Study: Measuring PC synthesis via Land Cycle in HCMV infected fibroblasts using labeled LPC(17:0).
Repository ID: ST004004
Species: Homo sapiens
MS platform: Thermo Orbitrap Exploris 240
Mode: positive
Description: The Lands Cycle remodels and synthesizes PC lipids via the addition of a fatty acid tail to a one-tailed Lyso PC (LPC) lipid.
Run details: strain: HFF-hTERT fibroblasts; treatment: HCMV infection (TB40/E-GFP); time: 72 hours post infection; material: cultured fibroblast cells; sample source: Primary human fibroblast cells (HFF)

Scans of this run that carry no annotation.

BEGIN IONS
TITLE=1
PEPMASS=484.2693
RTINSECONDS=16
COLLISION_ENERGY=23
133.1648 23
202.0780 100
222.9393 25
228.9608 29
246.9128 22
405.0756 25
484.2755 71
END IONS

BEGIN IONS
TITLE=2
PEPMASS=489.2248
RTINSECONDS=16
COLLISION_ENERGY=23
56.0302 5
99.0168 5
131.8806 4
202.0779 29
203.0825 6
215.9158 6
228.9628 6
294.0816 4
320.1224 4
351.7134 5
400.9864 6
489.2252 100
END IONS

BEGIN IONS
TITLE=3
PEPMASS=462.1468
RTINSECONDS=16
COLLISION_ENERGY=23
52.7608 15
56.2372 17
64.4599 16
66.3444 17
66.7471 14
68.4958 16
89.2654 17
93.2186 16
104.7497 14
108.0063 16
115.4249 17
151.5226 15
162.8566 17
202.0778 100
END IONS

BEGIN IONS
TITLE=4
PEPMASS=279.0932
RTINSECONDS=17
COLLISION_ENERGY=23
55.0722 6
56.0871 4
73.0745 5
97.9879 5
127.0232 5
143.1407 5
261.0757 5
279.0935 100
END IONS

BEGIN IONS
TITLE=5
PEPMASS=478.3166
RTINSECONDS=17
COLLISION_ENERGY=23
72.9589 95
88.9782 100
135.9245 84
152.1865 81
158.2045 85
267.1003 84
283.7979 89
312.0069 81
END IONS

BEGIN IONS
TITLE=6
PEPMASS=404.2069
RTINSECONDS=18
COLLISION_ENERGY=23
180.9845 76
264.8447 73
373.2903 100
401.0009 78
END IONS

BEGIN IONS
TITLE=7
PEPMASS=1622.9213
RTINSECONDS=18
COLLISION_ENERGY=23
164.9336 83
177.5990 86
269.5430 78
276.0583 90
296.7452 84
309.0050 84
375.1898 86
399.8356 85
455.5959 80
480.0037 91
490.4545 100
503.8713 87
505.6849 78
528.3963 81
576.2025 84
648.7635 98
723.7338 86
906.4202 94
END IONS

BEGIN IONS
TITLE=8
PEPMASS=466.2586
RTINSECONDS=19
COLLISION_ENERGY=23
71.0947 81
213.7504 100
269.2009 81
276.9556 85
END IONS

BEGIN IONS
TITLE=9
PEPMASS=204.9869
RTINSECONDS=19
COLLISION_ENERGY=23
51.8939 11
88.9782 18
145.0622 13
204.9866 100
END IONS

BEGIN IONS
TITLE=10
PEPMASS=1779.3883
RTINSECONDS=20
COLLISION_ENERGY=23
202.0894 100
215.9721 59
266.2946 64
296.4872 58
583.9926 68
758.1572 57
END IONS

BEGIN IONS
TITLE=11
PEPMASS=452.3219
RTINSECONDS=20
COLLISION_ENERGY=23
56.5912 78
72.5454 92
76.7626 81
77.8697 100
81.3947 83
89.4689 85
89.9916 85
117.5804 96
185.5871 80
352.8825 82
END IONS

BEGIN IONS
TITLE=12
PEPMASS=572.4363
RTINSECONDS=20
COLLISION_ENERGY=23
60.8883 53
95.9327 54
102.9984 62
228.9601 100
228.9718 78
241.2853 56
257.9284 65
257.9465 53
342.9584 66
354.0505 62
430.6876 57
END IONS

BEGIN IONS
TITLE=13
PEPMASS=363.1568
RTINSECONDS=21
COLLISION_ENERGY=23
188.0866 10
192.0612 12
202.0894 22
233.0539 14
354.8318 10
363.1556 100
END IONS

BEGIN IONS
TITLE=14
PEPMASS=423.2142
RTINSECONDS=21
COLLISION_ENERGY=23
51.0724 5
54.9896 5
84.1081 6
88.9781 6
201.8535 6
228.9644 6
252.8988 5
350.1964 6
423.2144 100
END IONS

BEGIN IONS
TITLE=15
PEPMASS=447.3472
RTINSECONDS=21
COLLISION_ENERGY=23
140.1852 75
150.1030 70
160.8845 73
161.1776 76
180.8036 78
228.9692 100
349.2846 75
413.0686 78
429.1463 86
END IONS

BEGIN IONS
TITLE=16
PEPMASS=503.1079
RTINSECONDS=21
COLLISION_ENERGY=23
111.8870 31
195.0511 31
228.9587 100
228.9746 73
281.0509 50
291.7009 33
299.0613 69
326.2856 35
415.0351 63
445.8499 47
END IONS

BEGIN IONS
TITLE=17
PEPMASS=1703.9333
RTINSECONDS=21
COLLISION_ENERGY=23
228.9612 100
230.6896 53
256.9911 52
262.0772 47
1119.9900 60
END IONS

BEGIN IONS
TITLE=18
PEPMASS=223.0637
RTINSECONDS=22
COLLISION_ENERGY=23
187.8371 23
202.0894 44
212.2450 22
223.0638 100
END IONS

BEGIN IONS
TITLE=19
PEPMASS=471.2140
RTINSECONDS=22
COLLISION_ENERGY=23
88.9783 17
153.1080 14
163.9539 13
175.0653 13
202.0895 25
255.9709 15
306.7027 14
371.8622 15
430.7717 16
471.2132 100
END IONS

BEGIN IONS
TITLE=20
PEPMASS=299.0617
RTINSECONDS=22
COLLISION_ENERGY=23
225.1279 100
282.7487 46
299.0640 52
END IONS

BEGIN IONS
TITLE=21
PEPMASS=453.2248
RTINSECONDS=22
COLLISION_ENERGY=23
60.8983 18
179.0089 17
179.0820 17
202.0893 38
209.1788 17
408.9742 21
453.2253 100
END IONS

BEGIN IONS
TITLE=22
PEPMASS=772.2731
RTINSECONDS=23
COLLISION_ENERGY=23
80.9479 46
81.1010 28
130.0448 29
155.0310 29
228.9695 100
252.1925 28
418.8719 31
END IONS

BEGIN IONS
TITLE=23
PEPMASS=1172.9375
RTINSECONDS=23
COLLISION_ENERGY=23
203.8710 80
228.9707 98
307.0657 100
370.1037 96
573.6035 85
617.0642 89
END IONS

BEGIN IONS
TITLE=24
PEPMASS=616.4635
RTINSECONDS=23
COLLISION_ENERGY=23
124.2050 81
128.3679 77
140.9097 86
149.1980 91
164.7486 89
213.3054 97
363.5447 100
448.7473 100
END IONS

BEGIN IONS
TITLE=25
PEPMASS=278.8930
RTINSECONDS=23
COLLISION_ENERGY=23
58.8469 100
60.3242 78
60.7669 80
122.3642 78
129.3640 90
132.8299 92
215.6110 73
END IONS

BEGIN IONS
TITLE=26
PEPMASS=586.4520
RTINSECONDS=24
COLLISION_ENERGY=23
152.0119 86
157.8571 98
360.4230 91
391.8003 100
555.1735 91
END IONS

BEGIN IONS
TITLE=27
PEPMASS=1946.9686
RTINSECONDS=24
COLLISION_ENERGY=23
180.3694 90
202.8126 81
1109.3809 94
1185.4224 100
END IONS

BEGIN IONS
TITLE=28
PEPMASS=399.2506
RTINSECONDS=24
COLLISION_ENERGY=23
88.9776 24
113.1347 28
151.1241 30
201.1804 26
202.0659 56
228.9680 100
END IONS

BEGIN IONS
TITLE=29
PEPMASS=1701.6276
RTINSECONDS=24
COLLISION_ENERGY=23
153.0310 55
154.9398 56
158.7434 54
162.6496 62
202.0896 100
203.3320 51
212.6188 51
221.8262 54
229.8151 51
396.9306 58
669.7181 67
995.2704 60
1328.9838 71
1649.5143 58
END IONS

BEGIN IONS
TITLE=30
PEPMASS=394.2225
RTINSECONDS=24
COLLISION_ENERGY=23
58.0552 83
66.9304 100
82.0852 89
210.7972 88
END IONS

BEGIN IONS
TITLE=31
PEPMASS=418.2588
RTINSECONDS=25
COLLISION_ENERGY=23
52.7295 100
55.1054 87
64.4379 88
67.1733 72
93.8285 82
141.3608 84
240.0683 79
331.6053 79
360.0043 82
END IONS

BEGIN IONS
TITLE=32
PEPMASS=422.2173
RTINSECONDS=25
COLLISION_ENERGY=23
87.9673 90
195.1331 100
195.2180 97
207.9686 94
234.9435 91
398.8918 81
END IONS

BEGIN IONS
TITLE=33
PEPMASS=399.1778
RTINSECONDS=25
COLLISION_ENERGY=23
97.9582 2
132.9322 2
169.1531 2
366.1280 2
399.1776 100
END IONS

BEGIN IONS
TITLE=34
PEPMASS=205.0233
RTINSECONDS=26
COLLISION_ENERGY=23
88.9782 15
118.0431 11
205.0232 100
END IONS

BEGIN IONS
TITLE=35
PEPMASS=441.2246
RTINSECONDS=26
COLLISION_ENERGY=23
79.0290 3
98.1210 3
170.0761 3
228.9694 4
350.0181 3
361.8485 3
377.0191 4
441.2246 100
END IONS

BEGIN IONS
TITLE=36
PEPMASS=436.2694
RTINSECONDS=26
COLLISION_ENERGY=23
78.9866 90
109.0676 100
112.0649 98
273.0791 87
END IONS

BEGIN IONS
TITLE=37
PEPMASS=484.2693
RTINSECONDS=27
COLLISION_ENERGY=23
114.9037 28
187.1640 30
202.0895 58
228.9687 45
287.1788 36
299.7361 32
400.9091 29
484.2733 100
END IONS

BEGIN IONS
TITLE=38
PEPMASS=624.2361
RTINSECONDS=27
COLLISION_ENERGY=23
97.0469 61
202.0895 100
247.1394 66
266.9567 60
301.1082 56
604.1961 59
END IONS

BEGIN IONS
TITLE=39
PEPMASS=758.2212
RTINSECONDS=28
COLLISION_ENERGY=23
80.9476 5
99.9346 5
149.0452 10
167.0559 12
180.1061 5
213.9272 5
221.0846 20
225.0434 10
239.0953 21
281.0503 40
299.0612 100
324.0158 6
341.0179 13
355.0700 52
359.0285 35
415.0364 48
429.0884 57
503.1068 67
588.0222 5
758.2252 12
END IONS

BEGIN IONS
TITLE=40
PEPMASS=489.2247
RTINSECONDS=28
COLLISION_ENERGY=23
227.8267 5
228.9646 7
418.9954 10
489.2257 100
END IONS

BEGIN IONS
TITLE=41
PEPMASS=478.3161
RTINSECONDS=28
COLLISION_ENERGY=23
81.8837 97
211.8704 100
290.8900 100
335.1669 93
END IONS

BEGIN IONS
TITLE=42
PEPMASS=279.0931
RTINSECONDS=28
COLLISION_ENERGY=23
75.0175 5
81.1124 5
108.9661 5
111.8757 5
185.1754 6
272.9006 6
279.0932 100
END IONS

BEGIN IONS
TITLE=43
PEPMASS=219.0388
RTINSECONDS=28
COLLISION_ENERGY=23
74.9036 18
219.0387 100
END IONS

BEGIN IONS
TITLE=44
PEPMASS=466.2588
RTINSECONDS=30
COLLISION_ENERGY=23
94.8731 89
176.8671 89
222.9832 100
321.3705 84
END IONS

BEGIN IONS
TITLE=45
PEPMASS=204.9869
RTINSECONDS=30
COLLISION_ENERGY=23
53.9229 10
88.9782 19
202.0783 65
203.0823 11
204.9868 100
END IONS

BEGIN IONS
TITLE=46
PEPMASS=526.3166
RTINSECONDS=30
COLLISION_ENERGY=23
74.9260 13
184.1966 16
202.0778 100
228.9577 28
228.9732 51
236.2774 14
END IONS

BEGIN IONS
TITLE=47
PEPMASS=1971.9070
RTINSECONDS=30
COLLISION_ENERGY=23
202.0779 100
298.2211 15
526.9172 19
END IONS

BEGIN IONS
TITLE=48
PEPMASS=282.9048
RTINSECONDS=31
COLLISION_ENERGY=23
105.0883 16
150.8253 16
202.0779 100
203.0816 20
217.9937 21
228.9621 68
END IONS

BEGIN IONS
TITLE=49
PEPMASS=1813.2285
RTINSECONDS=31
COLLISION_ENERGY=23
177.6385 26
188.5784 22
202.0780 100
275.2075 22
308.6879 22
426.7166 22
638.3996 24
654.9679 23
873.1362 23
886.0819 25
END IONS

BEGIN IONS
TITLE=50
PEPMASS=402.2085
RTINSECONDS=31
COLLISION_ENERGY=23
66.2707 17
68.4400 18
71.4905 17
86.2425 17
98.4544 20
99.2824 15
103.6474 16
120.5507 19
202.0778 100
END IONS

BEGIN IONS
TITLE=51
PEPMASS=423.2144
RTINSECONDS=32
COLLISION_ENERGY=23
64.9872 6
88.9782 7
92.9852 6
189.0147 6
202.0777 30
210.0912 6
228.9632 29
344.0927 6
369.4117 6
423.2136 100
END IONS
